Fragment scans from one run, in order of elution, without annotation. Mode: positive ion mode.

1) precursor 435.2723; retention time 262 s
<x>187.1003 265.0086 265.1796 277.1804 280.2343 290.1688 328.6532 333.1984 372.1797 377.2301 415.2373 417.2542 433.2548 435.2738</x>
<RelativeIntensity>52 31 38 91 26 28 31 28 38 26 26 56 233 999</RelativeIntensity>

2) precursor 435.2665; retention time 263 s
<x>101.0586 125.0574 195.1015 245.1384 306.1495 319.1869 353.1556 366.1391 376.1842 377.2109 418.3102 433.2085 433.2548 435.2697</x>
<RelativeIntensity>41 36 36 43 45 45 36 45 38 53 36 54 431 999</RelativeIntensity>

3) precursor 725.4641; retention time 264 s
<x>184.0715 305.8171 363.2147 423.2548 435.1753 440.1399 469.1621 479.2191 563.2747 721.3664 722.3433 722.4265 723.3829 725.4631</x>
<RelativeIntensity>81 58 80 60 60 65 61 81 70 60 60 63 173 999</RelativeIntensity>

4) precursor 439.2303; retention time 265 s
<x>109.0654 121.0951 139.1161 219.1207 246.1463 264.1600 267.1190 294.1120 335.1439 397.1063 421.2664 436.2764 437.2641 439.2270</x>
<RelativeIntensity>80 72 73 100 72 94 117 150 70 90 87 73 112 999</RelativeIntensity>

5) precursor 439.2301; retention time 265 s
<x>165.0981 191.1413 234.1402 285.0201 294.1178 312.1240 403.2565 423.1286 424.1328 436.2708 437.1917 437.2458 437.2795 439.2321</x>
<RelativeIntensity>35 41 50 47 66 93 45 51 53 40 49 100 74 999</RelativeIntensity>

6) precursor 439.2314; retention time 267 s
<x>135.1197 139.1096 156.0113 195.1024 248.1552 285.0217 294.1154 312.1277 423.1317 436.2697 437.2194 437.2545 437.2788 439.2282</x>
<RelativeIntensity>39 51 42 40 43 44 61 160 63 72 83 69 88 999</RelativeIntensity>

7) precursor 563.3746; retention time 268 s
<x>111.0486 141.0974 209.1487 215.0472 329.1243 381.2008 389.7018 407.2396 419.2333 507.3302 517.3024 560.3193 561.2669 561.3364</x>
<RelativeIntensity>99 122 101 103 96 115 103 113 96 110 101 87 164 999</RelativeIntensity>

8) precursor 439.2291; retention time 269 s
<x>123.0817 156.0026 191.0967 233.1405 264.1615 269.1439 294.1155 312.1284 351.1294 372.1936 436.2761 437.2066 437.2735 439.2292</x>
<RelativeIntensity>50 49 49 60 69 49 84 143 54 65 141 73 143 999</RelativeIntensity>

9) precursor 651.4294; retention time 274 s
<x>191.1775 192.1819 236.1734 261.1854 265.1505 337.1955 419.2808 435.2358 517.2416 615.0776 647.3004 648.4438 649.3641 651.4304</x>
<RelativeIntensity>35 24 27 42 30 24 30 38 24 28 26 26 113 999</RelativeIntensity>

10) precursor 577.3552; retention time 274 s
<x>205.1223 227.1206 249.1463 277.1399 417.2287 429.2776 505.3322 521.3364 543.2979 556.3032 574.2952 574.3573 575.3160 577.3509</x>
<RelativeIntensity>78 64 75 55 64 61 121 64 58 65 70 113 270 999</RelativeIntensity>

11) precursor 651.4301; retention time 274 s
<x>191.1043 203.1268 265.1467 337.2018 379.1886 435.2332 443.1566 476.3370 599.3641 607.4232 649.3049 649.3539 649.4193 651.4290</x>
<RelativeIntensity>31 32 27 30 30 34 31 30 31 27 39 63 45 999</RelativeIntensity>

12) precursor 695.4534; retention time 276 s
<x>162.0880 184.0715 213.1105 245.1251 318.1635 349.1998 349.3580 402.2632 675.4192 692.3606 693.3010 693.3461 693.4268 695.4589</x>
<RelativeIntensity>34 35 48 34 36 49 46 32 48 61 68 95 83 999</RelativeIntensity>

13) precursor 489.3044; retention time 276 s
<x>159.1106 163.0802 227.1289 272.0857 321.1661 426.1823 453.2518 453.3350 473.3655 486.2451 487.2325 487.2609 487.3081 489.3021</x>
<RelativeIntensity>48 36 59 34 47 38 57 47 37 38 55 54 69 999</RelativeIntensity>

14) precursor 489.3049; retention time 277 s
<x>151.1123 171.1083 207.0989 216.1245 216.1788 227.0634 227.1256 277.2137 345.2031 360.1646 429.2745 469.3231 487.2919 489.3042</x>
<RelativeIntensity>38 32 36 48 30 29 40 57 57 30 56 38 98 999</RelativeIntensity>

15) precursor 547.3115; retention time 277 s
<x>125.0959 163.0750 199.0972 213.1107 227.1287 355.2136 359.2086 373.2217 387.2037 529.3041 544.3293 545.3124 545.3582 547.3082</x>
<RelativeIntensity>434 519 449 387 534 403 844 441 596 844 434 999 836 952</RelativeIntensity>

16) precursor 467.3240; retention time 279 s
<x>97.0639 101.0590 117.0908 125.0580 133.0850 144.0732 159.0978 217.1376 249.1469 306.2050 319.1943 376.6667 464.3201 465.2422</x>
<RelativeIntensity>64 999 88 94 74 86 62 68 66 80 70 66 62 169</RelativeIntensity>

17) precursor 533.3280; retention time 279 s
<x>121.1017 184.0732 249.1487 266.2119 393.2127 443.2315 461.2275 495.3343 517.3072 518.3309 530.3421 531.3297 531.3619 533.3226</x>
<RelativeIntensity>72 461 87 72 94 72 81 81 198 113 132 438 257 999</RelativeIntensity>

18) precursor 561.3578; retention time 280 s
<x>109.0615 189.1137 227.1276 229.1247 246.1405 291.6863 333.1936 429.2689 447.2766 503.3017 541.3102 558.2980 559.3180 561.3573</x>
<RelativeIntensity>25 18 21 26 18 26 22 19 22 23 19 38 112 999</RelativeIntensity>

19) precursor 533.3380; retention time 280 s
<x>125.0971 184.0718 277.2004 345.2228 373.2169 419.2396 475.2990 497.3198 515.3436 516.3243 517.3298 531.2936 531.3615 533.3323</x>
<RelativeIntensity>138 170 179 151 374 163 160 138 182 185 157 289 330 999</RelativeIntensity>

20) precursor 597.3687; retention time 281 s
<x>101.0563 207.0641 244.1040 267.1550 289.1447 292.1587 319.1692 336.2229 379.2117 394.2104 437.2375 593.8724 594.3596 595.3419</x>
<RelativeIntensity>224 174 174 184 199 179 199 184 179 179 253 214 288 999</RelativeIntensity>

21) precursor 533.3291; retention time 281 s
<x>157.0838 185.1154 189.1287 245.1413 355.2090 373.2247 374.2222 387.2329 495.3342 515.3157 518.3225 531.2934 531.3668 533.3261</x>
<RelativeIntensity>180 170 164 255 183 321 170 321 177 337 193 471 344 999</RelativeIntensity>

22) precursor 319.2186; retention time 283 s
<x>125.0943 129.0704 134.0278 162.0928 178.0491 215.1458 238.1041 247.1335 248.1190 256.2144 256.2786 300.2554 309.1895 319.2228</x>
<RelativeIntensity>275 211 183 246 211 296 204 218 190 204 232 296 253 999</RelativeIntensity>

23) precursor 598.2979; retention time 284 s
<x>99.0500 127.0840 139.0729 167.1052 175.0913 183.1008 395.1976 409.1814 409.2306 437.2203 565.3613 595.3438 596.2792 596.3460</x>
<RelativeIntensity>259 259 444 363 370 392 355 880 296 392 326 999 533 437</RelativeIntensity>

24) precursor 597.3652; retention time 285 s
<x>111.0765 117.0896 215.1142 217.1993 223.1365 307.1452 337.2018 411.1924 437.2729 479.2277 581.3211 594.2960 594.3271 595.3372</x>
<RelativeIntensity>362 370 413 284 301 310 301 379 327 301 319 448 698 999</RelativeIntensity>

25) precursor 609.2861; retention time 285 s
<x>209.0771 227.1292 228.1114 237.1600 293.1718 423.2050 559.3392 589.3447 595.3484 606.4012 607.3058 607.3493 607.3948 609.2929</x>
<RelativeIntensity>100 91 91 111 98 93 93 123 111 145 170 266 397 999</RelativeIntensity>

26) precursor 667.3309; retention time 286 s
<x>111.0815 124.9986 125.0897 251.1187 359.2260 361.1974 440.2108 471.3059 486.3353 664.0300 665.2993 665.3586 665.4416 667.3306</x>
<RelativeIntensity>137 78 111 122 111 97 99 90 92 94 205 335 999 306</RelativeIntensity>

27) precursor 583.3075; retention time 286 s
<x>123.0395 125.1000 189.1135 219.1086 227.1270 251.1255 395.2138 508.2948 545.3561 569.3099 580.3433 581.3082 581.3577 583.3129</x>
<RelativeIntensity>56 49 79 47 67 43 70 41 43 43 74 215 133 999</RelativeIntensity>

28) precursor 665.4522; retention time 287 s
<x>115.0505 123.0396 139.1122 149.0572 205.1223 267.1540 391.2571 645.3975 656.6961 662.3456 662.3872 663.3720 663.4200 665.4449</x>
<RelativeIntensity>79 86 62 62 75 66 80 64 64 93 75 179 90 999</RelativeIntensity>

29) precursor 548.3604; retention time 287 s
<x>97.1019 227.1281 265.1375 333.1177 373.2133 377.2283 417.2527 420.6751 423.1410 433.2573 433.2946 529.3443 545.3352 546.3489</x>
<RelativeIntensity>328 350 379 292 277 314 306 277 270 343 284 292 999 685</RelativeIntensity>

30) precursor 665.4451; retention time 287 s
<x>145.1008 185.1198 226.1115 227.1176 251.1266 279.1573 283.0887 329.2356 391.1759 588.7236 628.3501 663.3442 663.3973 665.4439</x>
<RelativeIntensity>54 72 49 80 66 66 66 50 53 65 53 123 123 999</RelativeIntensity>
